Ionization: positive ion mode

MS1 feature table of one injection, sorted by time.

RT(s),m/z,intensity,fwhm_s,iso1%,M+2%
910,125.973,1.3e1,3,-,-
910,516.403,9.4e0,2,-,-
911,165.990,5.3e1,18,-,-
911,510.469,3.2e1,7,-,-
911,857.442,2.2e1,3,-,-
911,413.256,2.1e1,5,-,-
911,563.486,1.9e1,6,-,-
911,525.493,1.7e1,3,-,-
911,494.429,3.2e1,6,-,-
911,590.528,2.5e1,4,-,-
911,897.349,2.3e1,4,-,-
911,603.512,1.9e1,4,-,-
911,113.972,1.7e1,6,-,-
911,688.618,1.5e1,6,-,-
911,484.448,1.5e1,4,-,-
911,113.519,1.4e1,7,-,-
911,246.878,1.3e1,5,-,-
911,709.042,1.2e1,6,-,-
912,606.543,3.6e1,6,-,-
912,512.488,2.8e1,7,-,-
912,110.022,2.6e1,19,-,-
912,103.962,1.9e1,6,-,-
912,539.501,2.0e1,4,-,-
913,534.474,3.4e1,7,-,-
913,610.581,2.6e1,7,-,-
913,117.968,2.4e1,3,-,-
913,494.779,2.3e1,12,-,-
913,584.569,1.4e1,7,-,-
913,102.132,1.3e1,15,-,-
913,245.871,4.2e1,11,-,-
913,638.587,3.9e1,3,-,-
913,540.505,3.5e1,4,-,-
913,636.594,3.1e1,5,-,-
913,146.987,3.0e1,4,-,-
913,565.510,2.2e1,8,-,-
913,674.599,2.1e1,5,-,-
913,656.555,1.8e1,5,-,-
913,167.987,1.8e1,7,-,-
913,241.881,1.6e1,13,-,-
913,572.471,1.6e1,10,-,-
913,544.433,1.4e1,4,-,-
913,111.279,9.5e0,4,-,-
914,145.959,5.3e1,7,-,-
914,508.441,3.4e1,3,-,-
914,124.965,1.9e1,6,-,-
914,522.469,4.8e1,8,-,-
914,453.759,3.9e1,8,-,-
914,138.981,3.7e1,20,-,-
914,603.501,2.4e1,4,-,-
914,506.431,2.1e1,6,-,-
914,690.632,2.0e1,6,-,-
914,113.968,1.7e1,3,-,-
914,641.070,1.5e1,2,-,-
914,229.133,1.4e1,4,-,-
915,583.556,2.0e1,10,-,-
915,498.452,1.9e1,4,-,-
915,286.893,1.7e1,7,-,-
915,102.512,1.3e1,12,-,-
915,856.436,2.0e1,11,-,-
915,338.332,1.7e1,3,-,-
915,457.285,1.2e1,4,-,-
915,719.646,1.0e1,3,-,-
916,453.754,4.2e1,6,-,-
916,101.013,3.9e1,17,-,-
916,566.529,3.6e1,6,-,-
916,537.491,2.0e1,13,-,-
916,659.573,1.4e1,4,-,-
916,273.154,9.1e0,5,-,-
916,101.511,4.8e1,31,-,-
916,591.210,3.2e1,3,-,-
916,467.246,2.6e1,4,-,-
916,688.600,2.0e1,4,-,-
916,633.558,1.6e1,5,-,-
916,492.411,1.5e1,4,-,-
916,183.959,1.2e1,3,-,-
917,608.564,4.9e1,10,-,-
917,568.526,4.4e1,5,-,-
917,646.572,3.5e1,12,-,-
917,520.444,3.3e1,11,-,-
917,652.606,2.2e1,5,-,-
917,482.440,2.0e1,3,-,-
917,536.478,4.3e1,17,-,-
917,578.520,4.1e1,6,-,-
917,580.163,1.7e1,5,-,-
917,569.517,1.1e1,5,-,-
918,550.490,4.0e1,3,-,-
918,602.516,3.2e1,11,53,-
918,616.533,2.7e1,11,-,-
918,114.019,2.5e1,11,-,-
918,589.498,2.1e1,4,-,-
918,563.498,1.8e1,4,-,-
918,668.555,1.6e1,10,-,-
918,554.402,1.6e1,4,-,-
918,137.965,1.3e1,16,-,-
918,545.158,1.2e1,5,-,-
918,112.966,1.2e1,5,-,-
918,718.620,8.1e0,4,-,-
918,590.521,4.6e1,6,-,-
918,580.541,4.5e1,7,51,71
918,664.610,3.4e1,6,-,-
918,117.964,2.6e1,7,-,-
918,595.542,2.0e1,7,-,-
918,507.424,1.6e1,5,-,-
919,564.510,4.3e1,4,-,-
919,540.507,3.6e1,4,-,-
919,535.464,1.9e1,4,-,-
919,715.137,1.6e1,4,-,-
919,165.991,4.2e1,6,-,-
919,618.545,3.8e1,6,-,-
919,284.902,3.7e1,9,-,-
919,862.407,3.2e1,9,-,-
919,638.602,2.6e1,5,-,-
919,883.393,2.5e1,5,-,-
919,896.344,1.6e1,6,-,-
919,510.349,1.2e1,5,-,-
919,691.642,1.1e1,4,-,-
919,170.097,9.1e0,4,-,-
920,622.580,3.6e1,4,-,-
920,649.597,2.6e1,4,-,-
920,884.387,2.4e1,5,-,-
920,482.420,2.2e1,2,-,-
920,631.542,1.6e1,7,-,-
920,720.656,1.5e1,3,-,-
920,125.973,1.4e1,6,-,-
920,629.515,1.2e1,3,-,-
920,186.981,5.5e1,6,-,-
920,610.575,3.4e1,3,-,-
920,560.471,3.2e1,3,-,-
920,619.537,1.7e1,2,-,-
920,928.145,1.3e1,6,-,-
921,562.486,4.4e1,4,-,-
921,534.469,3.8e1,8,-,-
921,223.987,3.4e1,7,-,-
921,467.242,3.0e1,4,-,-
921,523.469,2.0e1,5,-,-
921,927.181,1.9e1,4,-,-
921,680.641,1.9e1,5,-,-
921,140.962,1.4e1,5,-,-
921,508.445,3.9e1,4,-,-
921,630.552,2.8e1,9,-,-
921,314.259,2.7e1,6,-,-
921,641.089,1.2e1,4,-,-
922,552.502,4.8e1,5,-,-
922,146.980,2.8e1,4,-,-
922,498.470,2.6e1,14,-,-
922,967.481,1.3e1,4,-,-
922,636.591,3.8e1,7,-,-
922,591.522,2.8e1,7,-,-
922,621.576,2.1e1,3,-,-
922,504.412,1.5e1,4,-,-
922,530.206,1.3e1,7,-,-
923,596.558,3.6e1,4,-,-
923,602.524,3.2e1,4,-,-
923,496.458,2.3e1,4,-,-
923,614.507,2.0e1,6,-,-
923,663.611,1.9e1,5,-,-
923,528.514,1.7e1,3,-,-
923,286.893,1.5e1,4,-,-
923,594.544,4.4e1,4,-,-
923,536.483,4.1e1,6,-,-
923,632.569,3.2e1,7,-,-
923,527.500,1.8e1,2,-,-
923,542.181,1.7e1,4,-,-
923,103.960,1.6e1,6,-,-
923,436.329,1.5e1,3,-,-
924,186.979,5.2e1,7,-,-
924,608.563,4.4e1,4,-,-
924,548.478,3.9e1,5,-,-
924,582.557,3.3e1,9,-,-
924,614.522,2.4e1,9,-,-
924,470.433,2.3e1,8,-,-
924,452.387,8.1e0,4,-,-
924,562.498,4.9e1,6,-,-
925,182.964,4.9e1,3,-,-
925,600.510,3.0e1,5,-,-
925,693.593,2.6e1,5,-,-
925,577.508,2.6e1,9,-,-
925,884.405,2.5e1,5,-,-
925,422.318,2.1e1,6,-,-
925,582.184,1.2e1,5,-,-
925,524.475,5.3e1,13,-,-
925,482.438,2.4e1,8,-,-
925,428.271,2.4e1,3,-,-
925,549.476,2.3e1,9,-,-
925,672.577,2.1e1,8,-,-
925,626.604,1.6e1,3,-,-
925,484.461,1.5e1,4,-,-
926,523.453,2.4e1,4,-,-
926,690.619,2.4e1,11,-,-
926,559.342,1.7e1,4,-,-
926,648.588,4.2e1,10,-,-
926,526.495,3.6e1,3,-,-
926,656.572,3.0e1,5,-,-
926,114.017,2.4e1,16,-,-
926,509.457,1.9e1,3,-,-
927,552.512,5.6e1,7,-,-
927,660.592,4.5e1,8,-,-
927,522.459,3.9e1,6,-,-
927,560.480,3.4e1,8,-,-
927,508.459,2.6e1,9,-,-
